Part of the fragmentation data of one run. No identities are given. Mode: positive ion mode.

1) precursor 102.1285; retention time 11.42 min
strong (>30%): 60.0475 60.0838 102.1287
medium (5-30%): 58.0675 74.0985
weak (<5%): 57.0736 72.0849 84.0829

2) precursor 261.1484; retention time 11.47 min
strong (>30%): 98.9766 99.9799 140.0023 158.9954 159.0369 160.0024 160.0131 160.0352 201.0623 201.0693
medium (5-30%): 149.0886

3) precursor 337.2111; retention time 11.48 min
strong (>30%): 59.0620 337.2129
medium (5-30%): 236.1380 279.0938
weak (<5%): 254.1456 295.2120

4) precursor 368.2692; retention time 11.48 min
strong (>30%): 88.1127 89.1166 368.2662
medium (5-30%): 90.1223
weak (<5%): 102.0907 102.1365 333.2712 351.2384

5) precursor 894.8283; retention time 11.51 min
strong (>30%): 595.5426 621.5574 623.5728 894.8239
medium (5-30%): 369.3536 649.5920
weak (<5%): 367.3389 473.4373 593.5268 593.5547 620.6069 877.7927 877.8474

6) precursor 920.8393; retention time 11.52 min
strong (>30%): 621.5579 649.5889 920.8397
medium (5-30%): 623.5734 647.5726
weak (<5%): 367.3337 369.3484 675.6060

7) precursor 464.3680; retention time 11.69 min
strong (>30%): 74.0971 464.3725
medium (5-30%): 149.0131 343.0106 447.4235
weak (<5%): 88.1078 88.1178 102.1258 186.1573 327.0346 414.2198 447.1428

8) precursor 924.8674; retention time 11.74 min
strong (>30%): 624.5756 625.5829 650.5940 651.5978
medium (5-30%): 369.3474 370.3453 601.5163 603.5338 623.5733 625.5121 649.5922 907.7451 907.7877
weak (<5%): 627.5229

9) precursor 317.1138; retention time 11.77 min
strong (>30%): 317.1118
medium (5-30%): 256.9550 256.9735
weak (<5%): 88.1143 98.9727 103.1279 264.2343 300.2632

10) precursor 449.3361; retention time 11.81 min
strong (>30%): 59.0628 449.3328
weak (<5%): 348.1606

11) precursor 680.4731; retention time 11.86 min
strong (>30%): 663.4467
medium (5-30%): 495.2685 551.3203 607.3867 680.4773
weak (<5%): 551.3513

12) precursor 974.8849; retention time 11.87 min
strong (>30%): 649.5877 675.6035 974.8883
medium (5-30%): 623.5754 647.5728
weak (<5%): 367.3381 369.3487 621.5493 651.6072 677.6172 701.6151 703.6517

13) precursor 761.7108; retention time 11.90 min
strong (>30%): 184.0718 761.7156
medium (5-30%): 185.0770 367.3350 369.3516 473.4371
weak (<5%): 259.2428 287.2725 301.2950 595.5278

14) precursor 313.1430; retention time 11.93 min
strong (>30%): 91.0554 149.0225 313.1433
medium (5-30%): 205.0856 269.0374
weak (<5%): 65.0459 105.0345 107.0867 121.1007 212.1050 226.9942 253.2202

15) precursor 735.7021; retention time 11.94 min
strong (>30%): 735.6989
medium (5-30%): 184.0731 369.3527 447.4149
weak (<5%): 161.1379 175.1532 219.2095 233.2341 257.2295 271.2371 287.2612 459.4108 569.4966 581.5244

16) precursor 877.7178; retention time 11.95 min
strong (>30%): 577.5167 578.5200 604.5351
medium (5-30%): 576.5049 603.5309 606.5472
weak (<5%): 605.5401 860.7710

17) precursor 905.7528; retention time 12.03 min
strong (>30%): 604.5341 605.5403 606.5471
medium (5-30%): 577.5164 578.5176 603.5307 623.4993 631.5605 632.5695 888.8079

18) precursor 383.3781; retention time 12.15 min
strong (>30%): 301.1400 301.2884
medium (5-30%): 95.0862 175.1468 189.1622 271.2383 287.2723 313.2875
weak (<5%): 81.0712 121.1008 147.1170 149.1315 217.1953 229.1964

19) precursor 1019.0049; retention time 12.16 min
strong (>30%): 577.5175 605.5483 717.6728 719.6885 745.7050
medium (5-30%): 633.5792 689.6426 691.6595 747.7151
weak (<5%): 1001.9425 1015.7135

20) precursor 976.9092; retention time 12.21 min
strong (>30%): 649.5898 976.8983
medium (5-30%): 621.5584 623.5712 651.6046 675.6064 677.6209
weak (<5%): 367.3335 369.3513 703.6326

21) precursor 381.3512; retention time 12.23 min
strong (>30%): 102.1280 103.1313 381.3507
medium (5-30%): 299.2731
weak (<5%): 60.0841 95.0863 161.1293 189.1663 191.1815 203.1794 229.1908 257.2284 271.2417 311.2721

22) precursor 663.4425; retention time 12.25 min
strong (>30%): 495.2635 551.3248 607.3873
medium (5-30%): 302.1437 327.0837 439.2075 628.5437
weak (<5%): 301.1466 340.2984 383.1379 383.1634 525.8895 646.5390 661.3282

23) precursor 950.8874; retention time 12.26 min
strong (>30%): 649.5845 651.6031 950.8796
medium (5-30%): 623.5768
weak (<5%): 367.3353 621.5623 627.5253 651.5195 677.6149

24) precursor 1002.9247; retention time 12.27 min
strong (>30%): 1002.9211
medium (5-30%): 621.5563 623.5742 647.5777 649.5961 651.6065 675.6059 703.6498
weak (<5%): 369.3498 593.5308 677.6176 701.6254 729.6441 985.8817

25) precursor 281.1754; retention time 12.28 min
strong (>30%): 149.0231 150.0263 151.0282
medium (5-30%): 206.0885 207.0910
weak (<5%): 121.0274 122.0319 123.0337 205.0861

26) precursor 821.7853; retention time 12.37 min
strong (>30%): 521.4539 522.4547 548.4767 549.4855 550.4890 576.5030
medium (5-30%): 59.0618 524.4751 547.4711 575.4996 577.5164 578.5178 604.5386 804.7034

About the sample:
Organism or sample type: Homo sapiens
Medium: delipidated serum DMEM
Method: positive mode QTOF
Dose: 200 uM
Strain: HuH-7_Lok
Material: cells
Genotype: LOC antisense knockdown
Treatment: BSA-oleic acid
Time: 24 hours
Data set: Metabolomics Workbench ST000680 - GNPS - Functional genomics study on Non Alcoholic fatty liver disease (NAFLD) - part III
